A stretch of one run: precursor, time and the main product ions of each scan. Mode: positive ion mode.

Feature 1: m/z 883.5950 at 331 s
m/z (Th),Intensity
184.074,27
689.556,100
883.596,58

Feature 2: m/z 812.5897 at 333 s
m/z (Th),Intensity
184.074,22
752.518,7
754.537,100
812.584,35

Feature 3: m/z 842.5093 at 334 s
m/z (Th),Intensity
59.065,10
162.956,2
184.076,4
621.490,1
659.444,3
745.528,2
755.543,1
783.437,27
839.946,2
842.510,100

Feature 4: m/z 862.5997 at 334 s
m/z (Th),Intensity
184.073,13
804.553,100
862.606,28

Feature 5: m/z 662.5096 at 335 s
m/z (Th),Intensity
184.072,41
184.098,3
662.509,100

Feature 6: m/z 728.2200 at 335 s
m/z (Th),Intensity
124.998,4
184.074,100
185.072,11
219.171,14
726.193,16

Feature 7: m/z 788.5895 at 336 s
m/z (Th),Intensity
184.073,20
730.536,100
788.584,34

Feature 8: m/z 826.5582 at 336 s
m/z (Th),Intensity
146.982,4
184.073,26
621.485,9
643.469,85
767.460,100
808.583,39

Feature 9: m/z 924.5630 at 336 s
m/z (Th),Intensity
184.073,10
730.535,100
924.565,27

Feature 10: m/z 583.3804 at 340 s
m/z (Th),Intensity
195.034,14
219.174,100
371.049,11
565.082,6
583.382,71

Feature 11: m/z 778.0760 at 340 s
m/z (Th),Intensity
184.072,100
595.462,11
595.481,17
719.461,6
756.549,64
757.559,27
757.590,13
758.568,25

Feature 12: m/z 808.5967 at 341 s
m/z (Th),Intensity
184.073,100
185.075,16
186.077,8
621.419,6
649.460,4
650.430,4
806.014,5

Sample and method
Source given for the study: Homo sapiens/Rattus norvegicus
Sample: method: QTOF positive mode
Study: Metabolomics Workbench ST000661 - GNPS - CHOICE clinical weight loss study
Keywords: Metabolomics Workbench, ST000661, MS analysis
